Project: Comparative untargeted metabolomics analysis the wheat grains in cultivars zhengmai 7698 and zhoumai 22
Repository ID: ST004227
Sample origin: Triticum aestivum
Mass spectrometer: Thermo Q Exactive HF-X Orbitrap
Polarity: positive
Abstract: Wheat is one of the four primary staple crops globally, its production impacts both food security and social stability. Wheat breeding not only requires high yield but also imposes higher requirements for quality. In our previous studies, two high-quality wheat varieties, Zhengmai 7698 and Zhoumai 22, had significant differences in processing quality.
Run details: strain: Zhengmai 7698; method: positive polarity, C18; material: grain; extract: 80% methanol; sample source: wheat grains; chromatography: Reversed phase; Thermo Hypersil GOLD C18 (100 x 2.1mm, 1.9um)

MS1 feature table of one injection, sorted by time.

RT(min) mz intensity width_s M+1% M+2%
11.54 697.6580 1.9e7 5 51 17
11.54 376.2982 1.7e7 8 - -
11.54 282.9051 1.6e7 17 - -
11.54 314.9312 6.6e6 17 - -
11.54 454.3204 6.3e6 5 36 -
11.54 408.3147 5.6e6 6 - -
11.54 633.5088 5.1e6 8 40 -
11.54 357.3154 5.1e6 4 - -
11.54 149.0440 4.2e6 12 - -
11.55 552.2522 1.2e7 5 31 -
11.55 1156.3242 6.7e6 8 96 -
11.55 400.7583 5.2e6 12 52 -
11.55 669.5429 3.3e6 19 - -
11.55 444.8895 3.3e6 15 - -
11.56 509.4179 1.5e7 5 34 -
11.56 412.8630 7.1e6 14 - -
11.56 426.2871 4.6e6 11 - -
11.56 589.4807 4.2e6 9 - -
11.56 221.6170 3.6e6 9 - -
11.57 116.9801 8.9e6 17 - -
11.57 427.3575 8.8e6 6 31 -
11.57 879.7415 6.8e6 12 64 -
11.57 653.4775 5.5e6 7 42 -
11.57 377.3018 4.5e6 6 - -
11.57 352.2242 4.2e6 13 - -
11.57 1157.8312 3.9e6 16 - -
11.58 778.4701 2.0e7 20 46 -
11.58 449.3392 1.2e7 6 37 -
11.58 502.3292 5.2e6 21 - -
11.58 543.3364 4.9e6 4 - -
11.58 785.4631 4.7e6 12 47 -
11.59 319.1946 1.5e7 19 20 -
11.59 593.6990 5.2e6 17 62 -
11.59 327.2202 4.7e6 10 - -
11.59 542.8213 4.3e6 13 - -
11.60 351.2208 1.9e7 17 - -
11.60 116.9898 8.9e6 8 - -
11.60 410.7619 5.6e6 19 45 -
11.60 148.9940 4.7e6 20 - -
11.60 116.9740 3.4e6 10 - -
11.61 397.7542 1.2e7 17 49 -
11.61 116.9974 5.6e6 15 - -
11.61 672.7790 3.3e6 11 - -
11.62 757.0436 9.0e6 8 - -
11.62 148.9778 6.0e6 6 - -
11.62 447.3234 3.6e6 6 - -
11.63 149.0045 2.1e7 10 - -
11.63 779.0513 9.9e6 14 - -
11.63 329.2420 8.6e6 9 40 -
11.63 149.0251 7.9e6 8 - -
11.63 425.3413 4.4e6 6 - -
11.63 148.9844 3.6e6 8 - -
11.63 734.7492 3.5e6 17 - -
11.64 528.7201 1.4e7 12 41 -
11.64 148.9968 8.7e6 6 - -
11.64 246.9373 8.2e6 14 - -
11.65 554.5146 1.1e7 9 40 -
11.65 503.4435 1.1e7 17 - -
11.65 131.0018 8.8e6 20 - -
11.65 716.5673 7.6e6 9 43 -
11.65 536.5039 5.9e6 9 - -
11.65 951.7260 5.8e6 12 56 -
11.65 249.1011 4.9e6 19 - -
11.65 359.2469 4.5e6 17 - -
11.65 221.6194 4.2e6 17 - -
11.65 758.0500 4.0e6 10 - -
11.65 346.2718 3.9e6 15 - -
11.66 149.0448 7.4e6 3 - -
11.66 608.5013 7.4e6 10 59 -
11.66 935.7318 6.9e6 13 57 -
11.66 117.0086 4.8e6 6 - -
11.66 161.0485 3.4e6 20 - -
11.67 149.0192 2.6e7 10 - -
11.67 116.9908 1.9e7 6 - -
11.67 657.4853 1.8e7 14 53 18
11.67 762.5912 1.4e7 14 17 -
11.67 800.5194 1.3e7 11 37 -
11.67 754.5226 7.8e6 7 44 -
11.67 451.3553 6.8e6 12 42 -
11.67 361.3078 5.3e6 6 - -
11.67 409.2479 4.2e6 9 - -
11.67 538.6700 4.0e6 13 - -
11.67 148.9908 3.8e6 6 - -
11.68 230.9665 2.2e7 22 14 30
11.68 419.7369 1.8e7 10 42 -
11.68 167.0591 1.5e7 24 - -
11.68 485.3603 1.4e7 12 31 -
11.68 149.0015 1.3e7 3 - -
11.68 116.9781 9.5e6 4 - -
11.68 380.8950 7.0e6 15 - -
11.68 246.9320 6.3e6 10 - -
11.68 106.9999 6.0e6 17 - -
11.68 327.2268 5.8e6 10 61 -
11.68 248.9770 5.7e6 23 - -
11.68 547.3311 4.1e6 7 - -
11.68 395.3673 4.1e6 9 - -
11.68 226.9994 4.1e6 19 - -
11.68 149.0319 4.0e6 6 - -
11.68 163.0643 3.9e6 19 - -
11.68 235.0855 3.7e6 15 - -
